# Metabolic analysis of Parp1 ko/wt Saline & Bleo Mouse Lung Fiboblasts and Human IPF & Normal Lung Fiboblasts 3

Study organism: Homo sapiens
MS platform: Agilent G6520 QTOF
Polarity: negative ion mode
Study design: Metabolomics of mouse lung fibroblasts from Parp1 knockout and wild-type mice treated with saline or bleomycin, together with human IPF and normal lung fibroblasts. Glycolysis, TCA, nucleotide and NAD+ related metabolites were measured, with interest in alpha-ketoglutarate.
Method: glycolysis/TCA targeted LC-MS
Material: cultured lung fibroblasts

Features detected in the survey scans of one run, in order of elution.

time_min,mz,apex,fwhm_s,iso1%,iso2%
27.11,271.225,6.9e2,19,-,-
27.13,143.104,8.8e2,7,-,-
27.13,513.294,7.8e2,33,-,-
27.13,309.170,7.6e2,9,-,-
27.13,271.155,7.1e2,14,-,-
27.13,661.371,6.4e2,63,-,-
27.13,607.380,5.8e2,34,-,-
27.15,299.004,8.5e2,39,-,-
27.15,1034.981,8.4e2,7,-,-
27.15,882.024,7.6e2,17,-,-
27.15,503.272,6.5e2,29,-,-
27.15,116.971,6.4e2,7,-,-
27.15,223.019,6.0e2,6,-,-
27.15,173.077,5.8e2,10,-,-
27.16,253.216,1.4e3,55,-,-
27.16,265.147,8.5e2,36,-,-
27.16,515.283,7.4e2,25,-,-
27.16,236.175,6.4e2,15,-,-
27.16,248.045,6.3e2,5,-,-
27.16,130.087,5.8e2,19,-,-
27.18,351.220,1.2e3,18,-,-
27.18,279.235,7.6e2,14,-,-
27.18,514.674,7.4e2,25,-,-
27.18,263.054,6.9e2,5,-,-
27.18,242.220,6.8e2,19,-,-
27.18,112.984,6.7e2,8,-,-
27.18,663.351,6.3e2,21,-,-
27.18,305.022,6.2e2,9,-,-
27.21,663.339,6.4e2,14,64,-
27.23,284.267,1.2e3,27,-,-
27.23,171.100,8.2e2,7,-,-
27.23,249.157,8.0e2,15,-,-
27.23,177.041,7.6e2,23,-,-
27.23,482.250,7.2e2,18,-,-
27.25,269.245,7.7e2,9,-,-
27.25,488.278,6.0e2,20,-,-
27.25,725.535,5.6e2,16,-,-
27.26,325.182,1.2e3,22,-,-
27.26,437.264,9.1e2,9,-,-
27.26,1177.238,7.9e2,23,-,-
27.26,209.932,6.6e2,12,-,-
27.28,293.175,1.5e3,10,-,-
27.28,1005.966,9.4e2,67,-,-
27.28,635.356,8.1e2,42,-,-
27.28,463.287,5.9e2,7,-,-
27.28,192.956,5.8e2,17,-,-
27.30,487.284,1.6e3,59,-,-
27.30,234.920,6.5e2,15,-,-
27.30,136.891,5.6e2,8,-,-
27.31,129.092,7.5e2,6,-,-
27.31,330.914,6.9e2,14,-,-
27.33,309.175,9.3e2,16,-,-
27.33,1063.017,8.6e2,19,-,-
27.33,209.067,7.5e2,13,-,-
27.33,444.240,6.7e2,42,-,-
27.33,197.806,5.9e2,27,-,-
27.35,208.070,1.3e3,87,-,-
27.36,503.264,6.2e2,16,-,-
27.38,136.888,8.0e2,4,-,-
27.41,194.907,8.3e2,12,-,-
27.41,249.164,6.3e2,17,-,-
27.43,116.968,8.1e2,18,-,-
27.43,265.149,6.1e2,9,-,-
27.45,1034.989,9.6e2,135,-,-
27.45,255.821,8.7e2,19,-,-
27.45,257.818,8.7e2,28,-,-
27.45,116.972,8.4e2,17,-,-
27.46,1005.975,9.6e2,17,-,-
27.46,345.085,6.0e2,10,-,-
27.48,121.030,8.8e2,11,-,-
27.48,249.157,7.1e2,11,-,-
27.48,271.084,6.3e2,7,-,-
27.50,330.919,1.0e3,11,-,-
27.51,339.028,7.8e2,33,-,-
27.51,223.018,7.6e2,16,-,-
27.51,312.905,7.2e2,7,-,-
27.51,199.167,7.2e2,15,-,-
27.53,192.068,6.7e2,30,-,-
27.55,978.975,6.5e2,25,-,-
27.56,195.029,5.8e2,9,-,-
27.58,423.091,6.2e2,29,-,-
27.60,209.067,6.2e2,6,-,-
27.61,155.948,8.4e2,24,-,-
27.61,129.089,7.1e2,43,-,-
27.61,332.912,6.9e2,9,-,-
27.63,482.254,5.6e2,27,-,-
27.65,288.909,1.2e3,16,-,-
27.65,959.506,6.0e2,9,-,-
27.66,174.984,9.2e2,15,-,-
27.66,121.033,7.7e2,8,-,-
27.66,312.909,7.6e2,10,-,-
27.66,112.985,6.7e2,29,-,-
27.68,219.843,6.3e2,43,-,-
27.70,223.019,6.1e2,10,-,-
27.71,325.017,8.4e2,29,-,-
27.71,325.183,7.5e2,26,-,-
27.71,693.970,7.2e2,38,-,-
27.71,994.019,6.6e2,10,-,-
27.71,336.900,6.1e2,25,-,-
27.73,193.053,1.6e3,76,-,-
27.73,177.037,7.8e2,17,-,-
27.75,171.136,1.3e3,30,-,-
27.75,130.087,6.7e2,29,-,-
27.75,292.890,6.6e2,32,-,-
27.75,187.097,5.8e2,12,-,-
27.76,857.974,1.3e3,64,-,-
27.76,271.156,8.5e2,30,-,-
27.76,209.068,7.1e2,15,-,-
27.78,136.935,1.5e3,61,-,-
27.78,250.977,5.6e2,11,-,-
27.80,248.046,1.2e3,32,-,-
27.81,271.086,6.5e2,29,-,-
27.83,489.279,5.8e2,22,-,-
27.85,253.218,9.6e2,13,-,-
27.85,121.034,9.4e2,7,-,-
27.85,176.985,7.9e2,37,-,-
27.86,257.818,8.5e2,18,-,-
27.86,423.093,7.5e2,22,-,-
27.86,417.073,6.0e2,47,-,-
27.88,274.049,1.0e3,12,-,-
27.88,1005.976,6.9e2,14,-,-
27.88,270.933,5.8e2,8,-,-
27.88,257.924,5.7e2,16,-,-
27.90,1008.003,7.9e2,25,-,-
27.90,234.924,7.6e2,17,-,-
27.91,347.009,5.8e2,23,-,-
27.93,280.979,5.7e2,9,-,-
27.95,227.201,1.6e3,60,-,-
27.95,263.052,1.1e3,25,-,-
27.95,143.107,1.1e3,49,-,-
27.95,236.177,5.6e2,9,-,-
27.96,171.101,9.5e2,61,-,-
27.96,234.921,8.3e2,30,-,-
27.96,195.035,5.7e2,17,-,-
27.98,339.025,6.1e2,8,-,-
27.98,233.925,6.0e2,8,-,-
27.98,327.014,5.8e2,11,-,-
28.00,909.050,5.9e2,45,-,-
28.00,250.983,5.6e2,8,-,-
28.01,121.032,1.0e3,29,-,-
28.01,312.906,9.5e2,68,-,-
28.01,487.284,9.2e2,47,-,-
28.01,151.052,7.2e2,47,-,-
28.01,796.022,5.9e2,28,-,-
28.03,345.087,9.0e2,77,-,-
28.03,958.240,8.0e2,11,-,-
28.05,330.917,1.2e3,55,-,-
28.05,309.174,1.1e3,16,-,-
28.05,209.934,9.0e2,102,-,-
28.05,259.920,6.4e2,16,-,-
28.10,174.988,9.5e2,15,-,-
28.10,999.020,7.3e2,20,-,-
28.10,1080.008,6.0e2,41,-,-
28.11,984.003,1.3e3,79,32,-
28.11,208.072,1.1e3,8,-,-
28.11,209.067,6.4e2,20,-,-
28.13,233.922,8.0e2,16,-,-
28.16,255.821,8.4e2,49,-,-
28.16,312.910,8.0e2,9,-,-
28.16,1008.015,7.8e2,14,-,-
28.18,1176.238,1.1e3,13,-,-
28.18,728.994,9.0e2,56,-,-
28.20,177.041,1.0e3,26,-,-
28.20,248.047,1.0e3,9,-,-
28.20,285.047,6.0e2,7,-,-
28.23,312.171,1.2e3,80,-,-
28.23,325.013,9.0e2,9,-,-
28.25,176.988,6.7e2,19,-,-
28.26,112.986,6.6e2,32,-,-
28.26,292.886,5.6e2,14,-,-
28.28,265.149,8.4e2,24,-,-
28.30,380.988,6.0e2,7,-,-
28.31,271.158,9.3e2,13,-,-
28.31,325.017,7.4e2,8,-,-
28.31,176.983,6.6e2,11,-,-
28.33,271.154,7.4e2,25,-,-
28.33,257.818,6.8e2,17,-,-
28.35,248.042,1.4e3,94,-,-
28.35,339.026,5.9e2,9,-,-
28.35,325.182,5.7e2,5,-,-
28.36,174.988,7.7e2,5,-,-
28.36,155.944,6.0e2,10,-,-
28.38,274.050,1.1e3,17,-,-
28.38,250.978,7.0e2,42,-,-
28.40,293.177,1.6e3,133,-,-
28.40,116.971,1.3e3,52,-,-
28.40,305.019,9.0e2,44,-,-
28.40,233.922,8.5e2,9,-,-
28.40,796.017,8.4e2,12,-,-
28.40,725.512,8.2e2,12,-,-
28.40,978.978,8.2e2,46,-,-
28.40,116.072,7.0e2,6,-,-
28.41,309.176,7.4e2,4,-,-
28.41,1008.000,7.2e2,10,-,-
28.41,152.932,6.0e2,11,-,-
28.43,470.252,6.2e2,17,-,-
28.43,316.062,6.1e2,21,-,-
28.46,435.082,5.8e2,21,-,-
28.48,219.845,8.4e2,15,-,-
28.48,199.170,6.3e2,6,-,-
28.48,135.895,5.6e2,12,-,-
28.50,329.094,6.9e2,7,-,-
28.50,709.940,6.0e2,30,-,-
28.51,171.101,1.2e3,29,-,-
28.51,325.013,8.0e2,6,-,-
28.53,978.969,6.8e2,16,-,-
28.53,116.927,6.0e2,70,-,-
28.55,142.019,7.1e2,17,-,-
28.55,603.956,6.9e2,15,-,-
28.55,336.900,5.9e2,18,-,-
28.55,155.947,5.8e2,8,-,-
28.56,128.034,1.2e3,160,-,-
28.56,288.911,1.0e3,20,-,-
28.56,271.085,7.4e2,36,-,-
28.56,336.897,5.7e2,39,-,-
28.58,195.031,7.1e2,17,-,-
28.60,129.090,8.6e2,89,-,-
28.60,345.082,7.7e2,9,-,-
28.60,1080.011,6.2e2,14,-,-
28.61,249.158,5.7e2,9,-,-
28.63,209.069,6.7e2,4,-,-
28.65,303.232,5.8e2,9,-,-
28.66,423.097,7.6e2,13,-,-
28.66,250.040,5.7e2,10,-,-
28.68,325.184,8.9e2,17,-,-
28.68,325.013,7.5e2,12,-,-
28.68,935.966,6.9e2,10,-,-
28.68,174.987,6.7e2,22,-,-
28.70,174.955,1.1e3,36,-,-
28.70,177.039,6.3e2,9,-,-
28.70,357.931,5.6e2,6,-,-
28.71,281.246,1.0e3,18,-,-
28.71,158.083,6.1e2,9,-,-
28.71,985.003,5.9e2,13,-,-
28.73,171.132,1.4e3,8,-,-
28.73,288.911,9.3e2,12,-,-
28.73,150.935,6.6e2,20,-,-
28.76,339.028,6.7e2,15,-,-
28.76,209.066,6.3e2,9,-,-
28.76,884.007,6.0e2,41,-,-
28.78,116.971,1.4e3,41,-,-
28.78,309.171,7.7e2,17,-,-
28.81,151.053,1.3e3,11,-,-
28.81,897.017,9.1e2,55,-,-
28.81,435.079,8.0e2,6,-,-
28.81,271.084,7.1e2,15,-,-
28.81,357.930,7.0e2,33,-,-
28.81,269.242,6.2e2,7,-,-
28.81,828.984,5.6e2,9,-,-
28.83,281.250,1.0e3,19,-,-
28.83,234.920,6.1e2,19,-,-
28.83,135.895,5.8e2,36,-,-
28.85,693.972,8.1e2,77,-,-
28.85,999.014,5.9e2,41,-,-
28.85,94.924,5.7e2,13,-,-
28.86,176.987,9.6e2,48,-,-
28.86,1046.004,6.3e2,38,-,-
28.88,269.247,6.8e2,26,-,-
28.88,211.061,6.7e2,10,-,-
28.90,325.017,8.8e2,40,-,-
28.90,305.248,6.0e2,11,-,-
28.90,249.157,5.9e2,12,-,-
28.90,982.433,5.7e2,7,-,-
28.90,187.096,5.6e2,7,-,-
28.91,173.959,8.8e2,12,-,-
28.93,345.086,8.5e2,10,-,-
28.93,135.891,6.3e2,11,-,-
28.93,262.061,6.2e2,41,-,-
28.93,347.011,5.6e2,47,-,-
28.96,330.917,1.2e3,113,-,-
28.96,174.988,6.7e2,15,-,-
28.98,199.168,6.3e2,29,-,-
29.00,116.969,1.1e3,15,-,-
29.00,1008.010,9.3e2,27,-,-
29.00,225.079,7.0e2,4,-,-
29.00,316.060,6.5e2,85,-,-
29.01,325.180,8.7e2,15,-,-
29.01,978.965,6.5e2,6,-,-
29.03,305.023,8.8e2,11,-,-
29.03,249.972,6.1e2,6,-,-
29.05,299.006,8.5e2,11,-,-
29.08,284.267,1.2e3,41,-,-
29.08,288.907,8.7e2,26,-,-
29.10,336.899,5.7e2,30,-,-
29.11,312.907,9.1e2,28,-,-
29.13,312.170,9.8e2,44,-,-
29.13,487.286,7.0e2,6,-,-
29.13,183.006,6.2e2,61,-,-
29.13,150.938,6.0e2,12,-,-
29.16,253.216,1.2e3,109,-,-
29.16,693.967,6.9e2,10,-,-
29.18,940.994,9.0e2,14,-,-
29.18,603.957,8.5e2,7,-,-
29.18,332.916,5.8e2,25,-,-
29.20,725.501,6.4e2,8,-,-
29.20,292.893,5.9e2,7,-,-
29.21,417.070,5.9e2,14,-,-
29.23,723.490,6.2e2,12,-,-
29.25,171.101,1.1e3,55,-,-
29.26,174.987,6.8e2,12,-,-
29.28,265.147,1.1e3,59,-,-
29.28,92.928,5.7e2,54,-,-
29.30,116.927,8.0e2,69,-,-
29.30,250.979,7.7e2,16,-,-
29.30,150.934,7.3e2,18,-,-
29.30,299.001,7.2e2,14,-,-
29.30,250.038,6.7e2,25,-,-
29.30,151.055,6.0e2,12,-,-
29.31,112.985,6.9e2,28,-,-
29.31,1080.007,5.7e2,49,-,-
29.33,199.169,8.2e2,16,-,-
29.33,417.079,6.9e2,10,-,-
29.33,1177.240,6.8e2,55,-,-
29.38,345.090,8.8e2,13,-,-
29.38,242.219,6.4e2,14,-,-
29.38,223.019,5.9e2,12,-,-
29.38,279.227,5.8e2,9,-,-
29.38,345.004,5.7e2,14,-,-
29.40,286.912,1.3e3,7,-,-
29.41,725.515,5.8e2,49,-,-
29.43,263.052,1.3e3,78,-,-
29.43,332.913,6.9e2,40,-,-
29.43,249.977,6.3e2,19,-,-
29.45,209.069,8.1e2,41,-,-
29.45,309.178,6.7e2,6,-,-
29.45,225.077,6.2e2,26,-,-
29.46,325.013,7.9e2,17,-,-
29.46,715.971,6.9e2,31,-,-
29.48,608.101,6.8e2,40,-,-
29.50,417.071,7.9e2,9,-,-
29.50,150.937,7.0e2,15,-,-
29.51,269.245,8.4e2,31,-,-
29.53,312.904,8.3e2,33,-,-
29.53,271.083,8.2e2,10,-,-
29.56,176.987,9.2e2,56,-,-
29.56,423.091,6.5e2,23,-,-
29.58,286.910,1.6e3,73,-,-
29.58,136.935,8.0e2,8,-,-
29.58,177.038,7.4e2,43,-,-
29.58,968.996,6.5e2,21,-,-
29.60,1034.995,9.5e2,13,-,-
29.60,345.086,9.1e2,40,-,-
29.60,435.083,8.0e2,29,-,-
29.60,305.024,7.6e2,4,-,-
29.63,208.070,1.4e3,95,-,-
29.63,195.032,7.0e2,13,-,-
29.63,982.305,5.7e2,16,-,-
29.65,187.099,6.0e2,9,-,-
29.70,312.169,9.8e2,53,-,-
29.70,299.001,9.4e2,26,-,-
29.70,92.927,8.3e2,21,-,-
29.70,724.487,6.8e2,70,-,-
29.70,113.021,5.7e2,29,-,-
29.71,723.491,6.8e2,15,-,-
29.71,223.019,5.6e2,11,-,-
29.73,209.066,6.7e2,8,-,-
29.75,263.054,1.3e3,27,-,-
29.75,136.934,9.0e2,19,-,-
29.75,312.173,8.9e2,23,-,-
29.76,248.042,1.4e3,59,-,-
29.78,288.911,8.1e2,7,-,-
29.78,225.078,6.2e2,31,-,-
29.80,284.265,1.2e3,10,-,-
29.81,152.932,5.9e2,15,-,-
29.81,176.895,5.8e2,11,-,-
29.83,174.988,9.0e2,14,-,-
29.83,725.507,7.0e2,17,48,-
29.83,994.025,6.3e2,121,-,-
29.85,136.932,6.3e2,6,-,-
29.86,242.218,5.8e2,36,-,-
29.88,209.070,7.0e2,7,-,-
29.88,279.232,5.7e2,13,-,-
29.90,339.031,6.3e2,19,-,-
29.91,248.045,1.2e3,9,-,-
29.91,130.086,9.8e2,8,-,-
29.93,136.934,1.1e3,42,-,-
29.93,693.976,6.6e2,12,-,-
29.95,265.148,9.1e2,57,-,-
29.95,785.974,6.2e2,21,-,-
29.95,305.247,5.9e2,55,-,-
29.96,121.031,1.1e3,14,-,-
29.96,288.907,7.7e2,9,-,-
29.96,250.038,7.4e2,58,-,-
29.96,177.039,7.4e2,40,-,-
29.98,325.183,9.4e2,59,-,-
30.00,435.084,6.5e2,17,-,-
30.00,262.061,5.7e2,21,-,-
30.01,152.931,7.5e2,12,-,-
30.03,176.985,9.0e2,10,-,-
30.06,174.951,9.3e2,8,-,-
30.06,312.909,7.5e2,30,-,-
30.08,325.019,8.8e2,34,-,-
30.08,1046.017,7.7e2,9,-,-
30.08,298.995,5.7e2,12,-,-
30.10,325.180,7.5e2,11,-,-
30.11,263.050,1.4e3,13,-,-
30.11,195.032,5.8e2,10,-,-
30.13,723.487,6.2e2,20,-,-
30.13,272.880,5.9e2,15,-,-
30.13,211.061,5.6e2,11,-,-
